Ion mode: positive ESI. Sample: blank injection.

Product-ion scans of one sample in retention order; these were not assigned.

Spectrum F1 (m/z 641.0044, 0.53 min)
{"mz": [202.948, 246.991, 251.975, 265.043, 269.993, 325.878, 371.964, 373.052, 421.059, 422.014, 445.851, 458.001, 501.981, 530.905, 532.006, 541.994, 542.550, 548.941, 559.026, 562.005, 565.513, 593.008, 602.034, 617.728, 620.822, 641.006],
 "intensity": [266, 266, 375, 469, 266, 516, 312, 328, 406, 281, 250, 297, 266, 422, 250, 250, 391, 312, 250, 531, 344, 281, 703, 250, 281, 1000]}

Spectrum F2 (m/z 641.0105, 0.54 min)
{"mz": [240.992, 285.043, 291.017, 316.965, 320.949, 321.049, 333.998, 401.903, 413.427, 473.458, 514.003, 518.013, 541.979, 562.942, 581.996, 602.027, 622.041],
 "intensity": [825, 700, 575, 400, 500, 750, 475, 450, 525, 1000, 575, 750, 425, 400, 500, 800, 475]}

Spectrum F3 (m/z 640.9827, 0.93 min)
{"mz": [150.132, 231.942, 247.933, 286.931, 294.981, 296.944, 298.900, 314.939, 337.113, 340.912, 341.120, 395.074, 399.005, 404.016, 451.969, 464.986, 495.672, 541.018, 546.153, 553.029, 559.018, 601.972, 602.018, 634.017],
 "intensity": [400, 323, 246, 308, 262, 246, 292, 354, 338, 292, 338, 277, 262, 369, 262, 615, 416, 323, 292, 246, 292, 338, 1000, 554]}

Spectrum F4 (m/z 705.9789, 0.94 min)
{"mz": [88.109, 142.945, 189.862, 209.951, 301.045, 328.977, 330.954, 434.816, 453.080, 465.110, 480.988, 484.945, 489.991, 497.004, 518.998, 539.988, 560.563, 598.834, 602.098, 609.942, 638.055, 644.009, 644.390, 645.005, 645.040, 646.005, 646.946, 705.980],
 "intensity": [59, 66, 92, 62, 85, 66, 66, 62, 69, 72, 62, 59, 102, 62, 59, 79, 108, 52, 59, 98, 69, 1000, 56, 121, 118, 128, 89, 72]}

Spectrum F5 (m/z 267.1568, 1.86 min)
{"mz": [98.976, 122.107, 168.161, 169.044, 171.033, 175.110, 189.045, 192.888, 194.171, 199.094, 231.132, 249.143, 258.044, 267.156],
 "intensity": [59, 68, 128, 62, 77, 47, 74, 71, 86, 62, 50, 169, 83, 1000]}

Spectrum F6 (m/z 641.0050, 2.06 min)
{"mz": [158.077, 197.117, 203.959, 247.877, 248.997, 256.950, 270.903, 276.928, 287.011, 290.987, 295.202, 332.965, 382.004, 399.233, 420.998, 436.899, 437.968, 469.183, 498.652, 501.032, 518.005, 529.855, 530.827, 552.508, 554.796, 602.016, 603.010, 641.011],
 "intensity": [667, 436, 461, 692, 461, 436, 539, 667, 872, 590, 872, 513, 692, 436, 487, 744, 487, 513, 641, 744, 436, 461, 436, 897, 795, 641, 461, 1000]}

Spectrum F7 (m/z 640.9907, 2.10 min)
{"mz": [168.005, 178.894, 260.937, 286.102, 288.873, 288.931, 292.196, 304.896, 310.916, 320.038, 335.394, 360.917, 411.996, 425.274, 465.887, 470.118, 473.857, 477.213, 478.002, 492.979, 503.926, 524.186, 541.991, 542.501, 542.858, 587.928, 602.026, 603.025],
 "intensity": [412, 510, 333, 333, 490, 471, 412, 392, 333, 451, 353, 392, 373, 490, 549, 431, 373, 510, 608, 725, 353, 510, 588, 588, 471, 922, 1000, 353]}

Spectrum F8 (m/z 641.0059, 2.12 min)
{"mz": [133.992, 212.921, 298.117, 299.723, 306.932, 354.959, 367.076, 375.061, 397.223, 456.093, 479.292, 509.123, 527.576, 532.806, 542.000, 561.910, 577.017, 588.913, 602.014, 622.010, 641.002],
 "intensity": [433, 278, 333, 344, 278, 322, 211, 355, 200, 189, 211, 244, 278, 200, 178, 178, 355, 178, 389, 233, 1000]}

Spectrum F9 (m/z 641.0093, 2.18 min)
{"mz": [161.018, 162.095, 180.947, 195.110, 201.116, 209.975, 214.902, 234.994, 293.000, 317.003, 324.054, 366.934, 394.471, 399.061, 432.972, 435.975, 442.913, 471.027, 530.821, 531.116, 539.989, 540.461, 593.561, 603.032, 619.977, 622.019, 634.853],
 "intensity": [657, 771, 486, 543, 543, 886, 800, 829, 886, 457, 686, 657, 714, 800, 600, 1000, 486, 457, 600, 543, 657, 572, 657, 743, 686, 457, 486]}

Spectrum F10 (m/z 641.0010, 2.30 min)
{"mz": [149.058, 180.065, 195.960, 212.921, 247.947, 280.963, 313.811, 315.138, 344.969, 369.970, 371.978, 378.962, 406.993, 423.979, 432.884, 443.047, 445.034, 445.079, 447.481, 470.979, 499.904, 519.061, 538.893, 549.189, 556.198, 595.257, 622.065, 638.995],
 "intensity": [539, 667, 872, 897, 744, 590, 487, 667, 641, 590, 513, 718, 641, 769, 513, 718, 461, 461, 1000, 487, 461, 539, 513, 461, 564, 564, 1000, 461]}

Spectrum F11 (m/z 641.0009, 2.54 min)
{"mz": [125.991, 230.023, 234.946, 239.059, 254.919, 267.022, 281.076, 288.969, 307.104, 325.072, 348.082, 371.071, 406.996, 437.074, 454.999, 469.219, 495.118, 501.144, 510.888, 511.519, 533.904, 539.841, 578.968, 602.033, 603.023, 622.031, 626.973, 641.003],
 "intensity": [250, 192, 202, 202, 240, 173, 173, 231, 298, 250, 327, 289, 192, 212, 231, 221, 250, 202, 240, 192, 212, 231, 192, 827, 202, 231, 202, 1000]}

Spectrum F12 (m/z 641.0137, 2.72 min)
{"mz": [85.048, 157.896, 206.903, 211.953, 216.948, 282.153, 283.018, 311.185, 317.045, 327.047, 341.238, 383.174, 392.006, 402.974, 413.993, 442.949, 443.482, 465.873, 487.012, 520.153, 535.976, 552.986, 575.334, 584.878, 592.972, 602.015, 621.463, 641.009],
 "intensity": [258, 468, 258, 387, 258, 258, 323, 274, 597, 306, 306, 339, 258, 403, 661, 290, 306, 258, 339, 758, 403, 371, 339, 371, 355, 823, 387, 1000]}

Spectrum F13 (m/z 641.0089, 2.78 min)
{"mz": [184.073, 203.044, 239.033, 250.910, 257.026, 264.966, 278.985, 324.884, 327.026, 329.075, 345.121, 372.956, 376.944, 379.758, 446.833, 479.050, 491.125, 500.039, 501.958, 540.006, 544.069, 544.095, 579.092, 582.008, 588.995, 602.988],
 "intensity": [806, 581, 645, 774, 613, 581, 839, 548, 871, 645, 709, 677, 613, 677, 516, 613, 806, 1000, 581, 516, 613, 871, 613, 581, 516, 871]}

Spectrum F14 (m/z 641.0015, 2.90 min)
{"mz": [139.007, 151.012, 188.125, 193.908, 202.008, 223.985, 238.041, 246.997, 261.853, 268.980, 269.006, 314.006, 318.951, 350.955, 376.055, 445.371, 451.028, 453.992, 455.047, 502.957, 527.535, 544.188, 567.109, 581.030, 593.677, 602.016, 622.046, 640.998],
 "intensity": [397, 529, 368, 441, 368, 515, 515, 382, 485, 338, 441, 368, 338, 427, 323, 412, 323, 368, 397, 368, 412, 412, 338, 382, 647, 441, 456, 1000]}

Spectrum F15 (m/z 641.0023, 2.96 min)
{"mz": [228.909, 240.958, 245.017, 251.018, 259.084, 260.959, 286.910, 304.174, 322.144, 354.982, 355.106, 371.833, 389.026, 391.972, 393.067, 413.952, 424.473, 461.006, 471.895, 474.155, 506.940, 525.193, 545.491, 562.040, 585.037, 593.317, 619.975, 640.997],
 "intensity": [260, 273, 455, 247, 247, 273, 234, 208, 234, 221, 234, 234, 208, 273, 208, 286, 234, 403, 208, 299, 286, 286, 338, 260, 221, 584, 234, 1000]}

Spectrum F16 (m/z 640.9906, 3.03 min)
{"mz": [200.069, 203.055, 210.955, 217.109, 261.065, 283.017, 310.926, 320.929, 323.208, 344.786, 352.975, 356.971, 394.692, 405.140, 411.489, 417.036, 455.983, 456.021, 496.026, 498.966, 541.513, 561.690, 602.026, 615.264, 619.097, 622.023, 631.001, 639.076],
 "intensity": [628, 457, 771, 543, 829, 657, 628, 657, 657, 800, 628, 457, 486, 457, 600, 657, 600, 1000, 600, 857, 486, 514, 743, 514, 457, 457, 829, 457]}

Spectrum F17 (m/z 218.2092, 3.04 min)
{"mz": [84.008, 124.032, 129.986, 130.012, 139.072, 143.049, 146.996, 185.057, 191.996, 195.113, 213.985],
 "intensity": [543, 500, 435, 456, 521, 587, 456, 717, 565, 1000, 348]}

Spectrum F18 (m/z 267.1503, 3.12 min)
{"mz": [145.112, 159.047, 165.971, 192.994, 207.139, 208.141, 213.123, 221.038, 227.036, 231.174, 262.098],
 "intensity": [577, 481, 404, 1000, 385, 519, 346, 308, 577, 442, 327]}

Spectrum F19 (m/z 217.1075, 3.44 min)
{"mz": [84.957, 105.037, 114.954, 122.053, 135.004, 144.977, 146.991, 157.972, 158.998, 160.057, 161.033, 173.046, 174.952, 174.989, 181.052, 192.997, 198.064, 206.033],
 "intensity": [321, 446, 661, 375, 464, 536, 518, 304, 607, 304, 375, 500, 393, 411, 429, 1000, 357, 500]}

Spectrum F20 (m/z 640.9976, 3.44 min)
{"mz": [188.961, 190.931, 212.912, 258.935, 285.019, 286.977, 300.914, 311.061, 340.910, 343.005, 346.898, 349.109, 368.173, 374.013, 387.126, 415.117, 459.993, 507.043, 509.063, 542.010, 543.013, 551.155, 562.009, 565.134, 571.331, 602.007, 638.158, 641.003],
 "intensity": [667, 528, 611, 750, 583, 722, 500, 500, 528, 611, 556, 583, 528, 556, 500, 722, 639, 889, 556, 500, 694, 889, 583, 583, 556, 1000, 556, 639]}

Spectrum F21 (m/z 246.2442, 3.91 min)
{"mz": [98.105, 98.974, 106.087, 111.038, 138.061, 170.064, 173.009, 185.044, 205.005, 220.021, 229.240, 246.243],
 "intensity": [55, 68, 60, 65, 104, 46, 142, 131, 76, 65, 123, 1000]}

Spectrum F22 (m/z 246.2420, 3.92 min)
{"mz": [143.001, 155.000, 170.016, 173.011, 206.959, 216.908, 219.992, 227.052, 228.236, 241.023, 246.244],
 "intensity": [39, 25, 36, 28, 54, 28, 38, 41, 84, 30, 1000]}

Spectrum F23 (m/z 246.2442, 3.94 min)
{"mz": [102.094, 134.999, 155.001, 157.021, 179.070, 188.084, 200.140, 201.005, 205.083, 225.056, 236.085, 246.242],
 "intensity": [72, 72, 131, 99, 102, 75, 57, 66, 72, 60, 63, 1000]}

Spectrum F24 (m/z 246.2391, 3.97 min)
{"mz": [133.100, 155.065, 177.009, 202.222, 213.124, 217.100, 219.108, 228.234, 246.242],
 "intensity": [60, 53, 57, 73, 67, 63, 83, 247, 1000]}

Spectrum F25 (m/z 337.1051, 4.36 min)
{"mz": [157.027, 186.921, 197.119, 199.061, 236.884, 242.012, 267.065, 270.975, 279.110, 294.146, 301.050, 306.032, 335.135, 335.177, 337.104],
 "intensity": [90, 80, 62, 69, 59, 66, 69, 114, 76, 125, 59, 55, 59, 90, 1000]}

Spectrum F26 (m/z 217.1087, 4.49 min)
{"mz": [133.926, 147.028, 171.024, 174.966, 175.006, 175.078, 177.009, 178.015, 181.085, 189.129],
 "intensity": [584, 778, 778, 750, 1000, 500, 862, 917, 528, 750]}

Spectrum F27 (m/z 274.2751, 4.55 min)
{"mz": [81.071, 99.988, 102.093, 153.078, 206.078, 216.028, 224.030, 256.265, 257.266, 274.275],
 "intensity": [56, 62, 59, 78, 56, 54, 72, 51, 48, 1000]}

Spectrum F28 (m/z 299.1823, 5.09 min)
{"mz": [130.999, 155.105, 168.836, 208.992, 239.246, 245.070, 257.104, 257.145, 281.250, 294.969, 297.257, 299.184],
 "intensity": [60, 63, 51, 54, 82, 73, 54, 63, 111, 89, 82, 1000]}

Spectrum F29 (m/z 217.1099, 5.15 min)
{"mz": [133.931, 146.990, 172.026, 182.146, 193.002, 202.099],
 "intensity": [391, 370, 1000, 783, 391, 500]}

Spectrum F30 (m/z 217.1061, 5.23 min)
{"mz": [112.035, 124.082, 128.984, 133.066, 174.004, 174.989, 181.086, 195.052, 204.026, 217.105],
 "intensity": [108, 85, 58, 111, 61, 108, 61, 61, 64, 1000]}
